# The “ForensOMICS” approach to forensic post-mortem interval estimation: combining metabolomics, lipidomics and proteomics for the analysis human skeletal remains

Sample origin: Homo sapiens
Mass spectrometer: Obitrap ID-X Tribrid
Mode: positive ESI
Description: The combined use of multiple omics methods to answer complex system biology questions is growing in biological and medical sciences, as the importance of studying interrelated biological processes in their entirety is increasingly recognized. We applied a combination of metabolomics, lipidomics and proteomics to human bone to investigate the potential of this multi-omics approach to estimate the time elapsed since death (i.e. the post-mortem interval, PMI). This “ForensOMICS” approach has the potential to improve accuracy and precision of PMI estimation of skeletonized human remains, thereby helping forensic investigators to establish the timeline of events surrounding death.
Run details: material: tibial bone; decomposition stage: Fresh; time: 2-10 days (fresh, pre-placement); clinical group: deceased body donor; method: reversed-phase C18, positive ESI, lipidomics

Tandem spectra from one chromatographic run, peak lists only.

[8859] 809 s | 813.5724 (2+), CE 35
mass | Int.
147.2433 | 15
147.3344 | 19
147.3442 | 18
147.3543 | 41
147.3638 | 23
155.0991 | 25
173.4592 | 100
177.1119 | 81
184.0732 | 26
221.1382 | 38
341.3415 | 24
385.3686 | 17
568.0069 | 17
590.7327 | 16
805.0582 | 20
813.5609 | 20
821.7756 | 17
1137.6953 | 25

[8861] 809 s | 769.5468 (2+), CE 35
mass | Int.
133.0857 | 89
173.4591 | 100
177.1120 | 42
199.1250 | 8
221.1382 | 21
257.1098 | 9
309.1912 | 12
327.2011 | 10
341.3399 | 10
343.6123 | 8
353.2156 | 10
364.6857 | 9
560.7398 | 8
688.5469 | 9
769.5463 | 14
1035.6165 | 9
1168.8516 | 10
1301.9309 | 10

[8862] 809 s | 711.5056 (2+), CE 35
mass | Int.
133.0857 | 100
173.4539 | 33
173.4638 | 76
177.1120 | 42
199.1253 | 12
199.6267 | 12
207.6376 | 11
221.1380 | 32
245.3567 | 11
265.1646 | 10
309.1910 | 13
313.3096 | 10
353.2181 | 15
357.3359 | 14
593.6390 | 15
872.5324 | 12
1052.7649 | 12
1229.8760 | 14

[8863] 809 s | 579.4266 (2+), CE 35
mass | Int.
117.0905 | 12
133.0856 | 100
173.4539 | 28
173.4632 | 78
177.1120 | 69
199.1249 | 27
221.1378 | 19
243.1512 | 12
313.3087 | 16
458.7890 | 14
592.8815 | 12
605.5023 | 13
719.3539 | 13
722.6022 | 14
747.4623 | 13
876.6533 | 13
964.7107 | 13
1057.8585 | 12

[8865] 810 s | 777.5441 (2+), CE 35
mass | Int.
133.0857 | 100
147.3369 | 10
147.3560 | 25
147.3666 | 14
173.4619 | 48
177.1120 | 61
199.1248 | 13
221.1382 | 33
265.1640 | 13
313.3102 | 21
353.2152 | 16
357.3378 | 10
1048.6376 | 9
1092.6686 | 10
1140.8094 | 11
1185.8489 | 9
1228.8735 | 10
1333.6310 | 9

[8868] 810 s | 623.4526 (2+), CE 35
mass | Int.
117.0909 | 14
133.0856 | 100
173.4595 | 85
177.1118 | 47
199.1248 | 8
221.1377 | 27
243.1511 | 10
265.1638 | 9
313.3093 | 16
353.2161 | 9
357.3368 | 9
494.3017 | 8
767.4598 | 11
784.4911 | 8
811.4890 | 10
828.5096 | 10
954.3610 | 8
964.7095 | 8

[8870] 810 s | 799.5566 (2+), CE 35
mass | Int.
133.0857 | 100
173.4605 | 96
177.1120 | 41
199.1252 | 9
221.1380 | 24
243.1512 | 10
309.1910 | 7
313.3091 | 12
353.2168 | 11
357.3362 | 13
444.7414 | 7
791.0412 | 8
799.5554 | 9
961.5902 | 6
1185.8547 | 8
1272.8918 | 9
1316.9067 | 8
1360.9464 | 7

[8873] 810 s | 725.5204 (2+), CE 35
mass | Int.
129.7629 | 10
133.0856 | 100
173.4558 | 91
173.4653 | 59
177.1117 | 72
178.1152 | 13
180.5986 | 11
199.1243 | 36
221.1381 | 46
229.6512 | 12
265.1650 | 13
341.3415 | 24
408.1602 | 15
425.5500 | 13
916.5721 | 15
1023.8527 | 13
1093.6719 | 15
1168.8447 | 17

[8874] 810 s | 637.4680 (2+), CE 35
mass | Int.
117.0910 | 10
127.7721 | 6
133.0857 | 100
134.0891 | 8
160.5659 | 7
167.5752 | 7
171.1471 | 6
171.7457 | 7
172.3575 | 7
173.4554 | 47
173.4650 | 43
177.1120 | 48
183.8871 | 9
198.3971 | 8
201.2283 | 8
221.1387 | 23
341.3424 | 10
784.4874 | 11

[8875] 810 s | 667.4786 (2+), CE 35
mass | Int.
133.0856 | 74
161.0291 | 8
173.4597 | 100
177.1118 | 42
190.6965 | 9
199.1252 | 18
209.9243 | 8
221.1380 | 19
238.5404 | 8
265.1645 | 12
265.3134 | 9
357.3369 | 14
554.3935 | 10
585.7369 | 10
714.0577 | 10
939.1222 | 11
1060.8077 | 10
1176.6710 | 11

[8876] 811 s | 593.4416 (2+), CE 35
mass | Int.
117.0907 | 11
121.3970 | 8
121.7908 | 9
122.5804 | 8
129.0474 | 8
129.3108 | 9
133.0856 | 90
143.2222 | 9
166.9256 | 12
173.4537 | 16
173.4628 | 100
177.1120 | 49
221.1376 | 26
244.0195 | 12
590.2261 | 16
659.1638 | 13
714.3217 | 12
1162.0172 | 14

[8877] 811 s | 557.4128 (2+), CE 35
mass | Int.
117.0908 | 10
133.0856 | 100
161.1173 | 9
173.4540 | 44
173.4636 | 99
177.1120 | 55
199.1254 | 13
221.1384 | 26
243.1512 | 13
251.6642 | 9
272.6599 | 10
357.3344 | 13
372.2329 | 13
428.7614 | 10
449.5311 | 11
629.8981 | 11
680.1806 | 10
723.4314 | 10

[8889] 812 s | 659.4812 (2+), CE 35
mass | Int.
117.0907 | 18
131.0701 | 7
133.0857 | 100
173.4575 | 53
175.0965 | 7
177.1121 | 42
199.1255 | 11
221.1382 | 23
309.1900 | 7
341.3426 | 10
353.2181 | 7
385.3688 | 11
397.2448 | 9
516.3148 | 8
811.4949 | 7
872.5389 | 9
1124.8108 | 7
1125.8153 | 7

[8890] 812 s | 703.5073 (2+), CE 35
mass | Int.
133.0856 | 100
161.1169 | 9
173.4557 | 30
173.4653 | 19
177.1119 | 49
199.1253 | 12
221.1383 | 19
243.1510 | 12
309.1903 | 7
341.3414 | 20
353.2164 | 10
703.5009 | 8
828.5193 | 7
916.5635 | 9
960.5933 | 7
1036.7703 | 7
1081.8021 | 8
1257.9039 | 8

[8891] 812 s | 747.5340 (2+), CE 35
mass | Int.
131.0700 | 9
133.0856 | 100
147.3529 | 10
147.3635 | 10
173.4552 | 14
173.4649 | 13
177.1119 | 51
199.1249 | 11
221.1381 | 31
265.1643 | 8
283.1750 | 8
309.1904 | 9
341.3405 | 13
353.2177 | 8
385.3682 | 12
397.2435 | 8
747.5400 | 15
1169.8541 | 9

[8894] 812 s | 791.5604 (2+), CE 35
mass | Int.
133.0856 | 100
173.4547 | 31
173.4647 | 35
175.0962 | 8
177.1119 | 56
199.1254 | 9
221.1384 | 23
265.1638 | 13
283.1749 | 9
309.1916 | 7
341.3419 | 18
385.3671 | 10
397.2434 | 8
783.0489 | 8
783.5502 | 12
791.5641 | 16
1212.8683 | 13
1300.9303 | 10

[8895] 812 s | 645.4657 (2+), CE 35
mass | Int.
117.0907 | 21
133.0856 | 100
173.4542 | 16
173.4635 | 32
177.1119 | 49
199.1248 | 12
221.1380 | 30
243.1514 | 8
309.1898 | 8
313.3098 | 15
353.2170 | 11
357.3358 | 10
516.3145 | 8
767.4598 | 8
828.5113 | 8
916.5697 | 8
1008.7398 | 8
1052.7581 | 8

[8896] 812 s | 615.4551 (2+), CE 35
mass | Int.
117.0907 | 11
131.0700 | 8
133.0856 | 100
134.0890 | 7
173.4564 | 24
173.4658 | 10
175.0961 | 9
177.1119 | 50
199.1253 | 13
221.1381 | 27
239.1486 | 7
265.1637 | 10
283.1747 | 7
341.3422 | 9
385.3675 | 8
635.3853 | 7
723.4422 | 7
740.4639 | 10

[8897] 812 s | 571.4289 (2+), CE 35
mass | Int.
117.0907 | 9
133.0856 | 100
173.4595 | 79
177.1119 | 56
178.1155 | 9
221.1381 | 23
265.1652 | 9
283.1755 | 13
341.3420 | 11
353.2170 | 10
385.3683 | 9
428.2628 | 12
547.3303 | 8
563.4151 | 10
635.3848 | 12
723.4366 | 9
828.5142 | 10
860.6707 | 10

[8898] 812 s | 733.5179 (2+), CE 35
mass | Int.
131.0700 | 7
133.0856 | 100
147.3533 | 9
155.0985 | 6
173.4558 | 13
173.4650 | 7
177.1118 | 44
199.1249 | 11
221.1380 | 26
265.1636 | 8
309.1893 | 10
313.3095 | 13
353.2172 | 6
357.3367 | 8
960.5908 | 8
1140.8145 | 6
1228.8691 | 8
1229.8704 | 8

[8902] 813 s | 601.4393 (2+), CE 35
mass | Int.
117.0907 | 11
133.0856 | 100
173.4590 | 79
177.1119 | 57
199.1249 | 19
221.1378 | 23
243.1509 | 13
265.1645 | 9
309.1910 | 11
313.3102 | 18
353.2173 | 9
397.2447 | 10
415.2549 | 11
416.2561 | 9
696.4330 | 12
723.4373 | 11
740.4647 | 12
920.6909 | 9

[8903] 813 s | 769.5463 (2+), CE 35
mass | Int.
133.0857 | 100
161.1169 | 7
173.4599 | 64
177.1118 | 44
199.1254 | 7
221.1386 | 25
243.1510 | 10
265.1653 | 9
309.1900 | 8
341.3418 | 24
385.3686 | 9
761.0341 | 9
761.5295 | 8
769.5450 | 17
1125.8280 | 11
1212.8690 | 8
1257.9105 | 8
1300.9170 | 8

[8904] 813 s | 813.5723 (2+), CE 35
mass | Int.
147.3533 | 30
147.3633 | 23
147.3739 | 19
173.4551 | 39
173.4646 | 33
177.1119 | 100
178.1149 | 22
221.1383 | 58
265.1640 | 20
309.1906 | 28
341.3419 | 30
342.3453 | 18
353.2164 | 28
385.3676 | 20
397.2427 | 19
1257.9043 | 18
1346.9441 | 19
1389.9866 | 19

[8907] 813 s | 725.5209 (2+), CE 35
mass | Int.
131.0701 | 7
133.0856 | 100
173.4593 | 54
175.0958 | 6
177.1119 | 40
221.1382 | 21
229.6516 | 6
243.1512 | 6
265.1638 | 7
297.3156 | 6
341.3414 | 9
342.3439 | 7
353.2172 | 6
385.3677 | 12
397.2440 | 8
576.0148 | 6
725.5199 | 8
1169.8536 | 8

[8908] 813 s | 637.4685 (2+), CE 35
mass | Int.
117.0907 | 16
133.0857 | 100
173.4603 | 60
177.1119 | 59
199.1250 | 19
221.1382 | 38
243.1512 | 13
265.1639 | 8
309.1908 | 8
341.3412 | 12
353.2160 | 7
385.3672 | 7
397.2415 | 8
494.3006 | 7
740.4626 | 9
828.5182 | 9
872.5439 | 8
992.7397 | 7

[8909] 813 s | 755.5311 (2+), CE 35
mass | Int.
133.0857 | 100
134.0893 | 8
173.4610 | 59
175.0962 | 9
177.1119 | 62
199.1252 | 11
221.1379 | 28
229.6515 | 8
283.1748 | 7
309.1907 | 14
313.3098 | 21
357.3371 | 13
397.2424 | 11
747.5179 | 9
755.5295 | 25
872.5394 | 8
916.5663 | 8
1228.8738 | 10

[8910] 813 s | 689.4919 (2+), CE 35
mass | Int.
131.0701 | 10
133.0857 | 100
134.0893 | 8
173.4602 | 57
177.1119 | 57
199.1252 | 8
221.1382 | 26
229.6515 | 11
265.1643 | 10
283.1756 | 8
309.1904 | 7
313.3094 | 15
353.2173 | 9
357.3360 | 11
681.4813 | 15
916.5692 | 8
1048.6443 | 7
1140.8160 | 7

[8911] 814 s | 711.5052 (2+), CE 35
mass | Int.
131.0699 | 8
133.0857 | 100
147.3505 | 12
147.3611 | 13
147.3712 | 7
173.4555 | 16
173.4650 | 14
175.0961 | 8
177.1120 | 35
221.1382 | 23
265.1649 | 7
313.3101 | 12
353.2167 | 7
357.3365 | 7
711.5045 | 8
872.5334 | 8
1140.8131 | 8
1141.8187 | 7

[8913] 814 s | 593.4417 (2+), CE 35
mass | Int.
117.0906 | 9
133.0857 | 100
134.0889 | 8
173.4573 | 78
173.4664 | 14
177.1118 | 41
199.1251 | 11
221.1383 | 20
265.1633 | 8
283.1751 | 10
333.7153 | 9
458.7877 | 8
646.5399 | 9
696.4374 | 9
740.4642 | 11
828.5160 | 12
948.7156 | 10
996.1151 | 9

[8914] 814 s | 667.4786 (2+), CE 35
mass | Int.
131.0699 | 9
133.0857 | 100
173.4566 | 61
173.4660 | 20
177.1120 | 49
221.1380 | 25
242.0608 | 8
265.1643 | 12
309.1905 | 13
313.3105 | 9
353.2170 | 9
357.3380 | 9
654.2769 | 8
658.9634 | 9
785.4955 | 8
944.5639 | 9
948.2975 | 8
1052.7596 | 9

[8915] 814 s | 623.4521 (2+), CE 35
mass | Int.
117.0908 | 14
131.0699 | 7
133.0856 | 93
173.4603 | 100
177.1120 | 52
199.1255 | 8
207.6378 | 7
221.1381 | 33
265.1647 | 7
309.1908 | 7
313.3096 | 13
313.5680 | 7
357.3346 | 9
508.3304 | 7
563.8942 | 7
740.4652 | 9
872.5413 | 11
1009.7479 | 8

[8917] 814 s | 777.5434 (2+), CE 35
mass | Int.
131.0702 | 9
133.0857 | 90
173.4604 | 100
177.1119 | 50
199.1252 | 11
221.1382 | 28
265.1644 | 10
269.2842 | 8
283.1744 | 8
313.3099 | 19
353.2173 | 8
357.3366 | 10
627.4222 | 8
641.2307 | 7
769.5374 | 7
945.6906 | 8
1093.0710 | 7
1172.5099 | 9

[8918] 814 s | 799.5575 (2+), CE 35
mass | Int.
133.0857 | 100
147.3533 | 13
147.3622 | 20
147.3728 | 14
173.4600 | 57
177.1121 | 49
199.1251 | 14
221.1382 | 32
265.1653 | 10
281.1282 | 10
313.3093 | 15
357.3367 | 10
765.6453 | 10
791.0388 | 11
791.5422 | 11
799.5596 | 16
1181.7400 | 12
1228.8688 | 12

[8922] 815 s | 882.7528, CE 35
mass | Int.
95.0852 | 1
98.0831 | 2
98.0865 | 2
107.1176 | 1
116.8448 | 1
127.8883 | 1
180.0561 | 1
438.6886 | 1
494.0038 | 1
600.5045 | 3
626.5197 | 1
638.8299 | 1
882.7593 | 100

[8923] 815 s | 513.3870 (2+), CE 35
mass | Int.
117.0909 | 9
133.0857 | 100
134.0891 | 11
173.4605 | 60
177.1119 | 49
199.1248 | 15
221.1382 | 34
283.1748 | 10
327.2015 | 16
328.2041 | 16
384.2366 | 12
384.7372 | 11
496.3921 | 9
503.3061 | 6
547.3318 | 14
591.3563 | 13
635.3825 | 12
679.4110 | 9

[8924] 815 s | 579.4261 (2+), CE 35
mass | Int.
117.0908 | 15
131.0698 | 9
133.0857 | 100
147.3510 | 17
147.3617 | 19
147.3708 | 9
173.4613 | 41
177.1120 | 45
178.1152 | 9
199.1250 | 13
221.1382 | 24
265.1644 | 10
313.3098 | 11
353.2169 | 9
635.3819 | 9
740.4601 | 10
1063.6021 | 8
1093.1332 | 8

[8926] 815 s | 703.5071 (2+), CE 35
mass | Int.
131.0698 | 9
133.0857 | 100
155.0986 | 12
173.4560 | 60
173.4656 | 29
177.1120 | 47
178.1151 | 10
199.1248 | 11
221.1379 | 41
243.1515 | 10
283.1743 | 10
309.1915 | 12
341.3419 | 16
385.3691 | 11
872.5375 | 15
917.5691 | 14
1080.7964 | 14
1086.0913 | 10

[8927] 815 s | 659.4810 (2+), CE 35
mass | Int.
117.0907 | 13
133.0857 | 100
173.4592 | 88
175.0965 | 9
177.1120 | 45
221.1382 | 24
265.1647 | 8
309.1902 | 9
341.3418 | 18
353.2166 | 10
397.2390 | 8
525.3259 | 10
615.6423 | 8
832.9972 | 8
842.5381 | 12
960.5965 | 9
993.7303 | 10
1081.8085 | 10

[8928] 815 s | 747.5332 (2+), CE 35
mass | Int.
133.0857 | 100
134.0891 | 10
173.4612 | 83
177.1120 | 44
221.1381 | 25
231.6485 | 8
237.6940 | 8
249.8116 | 9
263.4005 | 9
267.5783 | 8
341.3412 | 15
385.3692 | 14
511.0883 | 9
625.1747 | 10
643.7972 | 10
747.5357 | 15
1004.6209 | 12
1449.0187 | 13

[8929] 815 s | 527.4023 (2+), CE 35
mass | Int.
133.0857 | 100
173.4559 | 54
173.4654 | 29
177.1120 | 45
199.1250 | 24
221.1383 | 35
243.1515 | 17
327.2015 | 23
328.2054 | 18
384.2357 | 21
491.6021 | 13
503.3068 | 14
510.4100 | 12
547.3338 | 11
591.3558 | 14
696.4414 | 12
723.4456 | 12
1044.4636 | 12

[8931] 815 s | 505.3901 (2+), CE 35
mass | Int.
102.0674 | 8
117.0907 | 12
133.0856 | 100
147.3507 | 10
147.3616 | 13
173.4590 | 34
177.1119 | 56
199.1249 | 15
221.1381 | 38
265.1644 | 8
353.2173 | 7
362.2224 | 40
459.2810 | 11
503.3060 | 11
547.3337 | 18
564.3580 | 8
591.3582 | 14
635.3850 | 12

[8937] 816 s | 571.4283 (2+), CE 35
mass | Int.
117.0908 | 11
133.0856 | 100
147.3410 | 8
147.3503 | 9
147.3607 | 17
147.3712 | 8
173.4608 | 45
177.1119 | 52
199.1250 | 16
221.1380 | 25
243.1517 | 10
341.3415 | 14
428.2631 | 8
428.7625 | 11
652.4111 | 9
696.4354 | 8
904.6891 | 8
948.7150 | 9

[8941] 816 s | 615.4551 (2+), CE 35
mass | Int.
117.0908 | 12
131.0701 | 8
133.0858 | 100
173.4584 | 56
177.1121 | 54
199.1252 | 12
221.1383 | 27
265.1644 | 10
283.1756 | 8
341.3420 | 15
353.2172 | 8
385.3676 | 10
679.4126 | 11
740.4631 | 10
784.4883 | 10
828.5161 | 8
992.7432 | 13
1037.7739 | 9

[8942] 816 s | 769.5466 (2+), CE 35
mass | Int.
131.0700 | 7
133.0857 | 100
173.4581 | 52
177.1119 | 46
199.1252 | 13
207.6381 | 8
221.1382 | 30
229.6518 | 9
243.1515 | 11
265.1644 | 12
283.1736 | 10
309.1903 | 11
341.3418 | 16
353.2162 | 8
385.3685 | 15
769.5452 | 17
1125.8212 | 7
1257.9087 | 6

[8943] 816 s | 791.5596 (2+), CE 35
mass | Int.
133.0857 | 100
134.0889 | 8
147.3618 | 10
173.4598 | 23
175.0964 | 9
177.1120 | 48
199.1252 | 8
221.1381 | 25
265.1650 | 8
309.1905 | 7
341.3419 | 14
385.3685 | 12
783.5463 | 8
791.5698 | 19
1092.6713 | 8
1124.8197 | 8
1301.9224 | 7
1345.9557 | 8

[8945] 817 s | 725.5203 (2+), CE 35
mass | Int.
131.0705 | 11
133.0857 | 100
173.4618 | 86
177.1120 | 44
199.1251 | 10
216.9316 | 8
221.1388 | 11
240.7952 | 8
244.2887 | 9
245.1900 | 8
322.3355 | 8
341.1552 | 9
341.3404 | 15
549.9694 | 9
725.5209 | 14
872.5438 | 11
978.4824 | 11
1004.6143 | 13

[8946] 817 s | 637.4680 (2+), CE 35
mass | Int.
117.0907 | 12
133.0857 | 100
134.0891 | 9
173.4575 | 74
177.1119 | 46
199.1249 | 10
221.1376 | 25
265.1646 | 11
275.1215 | 9
341.3408 | 15
385.3682 | 10
611.1963 | 9
683.5514 | 8
722.9908 | 9
917.2368 | 8
992.7502 | 11
1036.7675 | 11
1112.1270 | 9

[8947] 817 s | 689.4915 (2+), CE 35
mass | Int.
133.0857 | 100
134.0890 | 10
173.4572 | 83
173.4662 | 12
177.1120 | 71
220.3505 | 9
221.1383 | 32
265.1641 | 12
289.3821 | 8
309.1928 | 10
330.6840 | 10
341.7766 | 12
357.3382 | 9
506.1561 | 12
626.4858 | 11
646.5225 | 9
1094.0464 | 10
1141.8186 | 12

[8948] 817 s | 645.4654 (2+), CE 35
mass | Int.
117.0908 | 12
131.0701 | 9
133.0856 | 100
173.4603 | 88
177.1119 | 42
199.1252 | 10
221.1379 | 28
353.2172 | 9
357.3370 | 9
397.2440 | 9
460.2812 | 8
637.4553 | 8
784.4924 | 11
872.5458 | 14
899.3776 | 8
960.5847 | 7
1097.7992 | 10
1279.8839 | 8

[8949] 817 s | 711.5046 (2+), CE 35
mass | Int.
133.0857 | 100
173.4553 | 39
173.4650 | 32
177.1119 | 29
221.1382 | 24
265.1648 | 8
283.1754 | 7
313.3092 | 10
353.2162 | 8
357.3367 | 15
379.0031 | 7
397.2439 | 7
711.5055 | 14
872.5368 | 7
964.7110 | 9
1004.6217 | 7
1008.7437 | 11
1053.7729 | 7

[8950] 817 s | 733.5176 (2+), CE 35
mass | Int.
133.0856 | 100
147.3428 | 10
147.3536 | 15
147.3630 | 18
147.3730 | 9
173.4538 | 10
173.4629 | 39
177.1118 | 48
199.1254 | 7
207.6386 | 10
221.1380 | 23
313.3094 | 14
330.3053 | 8
353.2179 | 8
566.4260 | 9
594.9630 | 8
943.5745 | 9
1049.6533 | 8

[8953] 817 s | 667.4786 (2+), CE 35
mass | Int.
131.0701 | 11
133.0856 | 100
173.4601 | 87
175.0958 | 8
177.1118 | 44
199.1248 | 19
221.1378 | 28
221.6400 | 8
265.1643 | 11
313.3093 | 15
659.4650 | 13
662.0935 | 9
667.4771 | 23
872.5318 | 11
934.0162 | 8
1008.7370 | 11
1052.7657 | 12
1076.1079 | 9

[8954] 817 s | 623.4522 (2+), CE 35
mass | Int.
117.0907 | 13
133.0856 | 100
173.4620 | 97
177.1120 | 51
221.1384 | 23
265.1643 | 10
309.1888 | 9
353.2175 | 12
363.7880 | 13
371.8153 | 11
615.4384 | 10
628.5676 | 10
723.4402 | 11
920.6825 | 9
960.5864 | 10
1008.7307 | 11
1099.7015 | 9
1230.4574 | 9

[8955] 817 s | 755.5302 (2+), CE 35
mass | Int.
133.0856 | 73
173.4599 | 100
177.1118 | 42
221.1383 | 22
243.1509 | 9
265.1645 | 13
290.5313 | 8
309.1902 | 9
313.3095 | 15
357.3370 | 11
612.5099 | 8
711.2248 | 8
755.5288 | 16
767.4568 | 7
849.7921 | 8
1048.6493 | 11
1092.6672 | 10
1140.8143 | 12

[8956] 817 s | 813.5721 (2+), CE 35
mass | Int.
155.0985 | 9
173.4599 | 100
177.1118 | 47
199.1256 | 16
221.1381 | 23
222.9196 | 11
229.6513 | 10
243.1522 | 9
283.1750 | 14
341.3419 | 11
385.3666 | 11
805.5570 | 12
813.5709 | 17
854.1530 | 12
960.5951 | 11
1209.2589 | 11
1300.9309 | 10
1345.9553 | 15

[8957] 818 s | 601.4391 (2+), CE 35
mass | Int.
115.8976 | 11
117.0908 | 17
133.0856 | 100
147.3358 | 11
147.3462 | 13
147.3560 | 27
147.3655 | 11
173.4536 | 10
173.4626 | 51
177.1120 | 57
185.0958 | 10
221.1381 | 31
593.4235 | 11
740.4635 | 10
829.5207 | 12
964.7104 | 16
994.0926 | 10
1055.1823 | 10

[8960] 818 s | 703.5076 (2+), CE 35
mass | Int.
133.0856 | 100
134.0892 | 8
173.4551 | 29
173.4652 | 23
175.0964 | 9
177.1120 | 58
199.1248 | 10
221.1381 | 30
341.3416 | 13
353.2171 | 11
385.3680 | 13
694.9964 | 11
695.4943 | 14
828.5162 | 10
872.5447 | 8
1124.8282 | 9
1168.8468 | 11
1169.8611 | 10

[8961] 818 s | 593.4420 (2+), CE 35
mass | Int.
117.0908 | 12
133.0856 | 100
173.4551 | 30
173.4650 | 31
177.1119 | 58
199.1250 | 19
221.1382 | 39
243.1513 | 10
265.1645 | 12
341.3413 | 18
353.2172 | 11
584.9286 | 12
635.3839 | 9
652.4108 | 10
679.4119 | 9
696.4387 | 16
740.4608 | 11
828.5133 | 12

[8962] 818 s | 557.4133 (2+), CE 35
mass | Int.
117.0907 | 8
133.0856 | 100
173.4593 | 43
175.0958 | 8
177.1120 | 45
199.1250 | 17
221.1381 | 27
283.1743 | 9
309.1914 | 8
313.3094 | 10
353.2169 | 9
371.2276 | 10
372.2318 | 10
428.2614 | 13
635.3839 | 7
679.4102 | 8
740.4636 | 10
876.6633 | 8

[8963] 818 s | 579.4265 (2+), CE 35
mass | Int.
117.0907 | 19
124.0804 | 7
133.0856 | 100
147.3463 | 9
147.3550 | 18
147.3664 | 10
173.4622 | 32
177.1120 | 45
199.1248 | 13
221.1381 | 36
239.1487 | 7
243.1516 | 11
313.3096 | 13
450.2751 | 12
723.4362 | 11
740.4633 | 7
921.6918 | 7
1009.7351 | 7
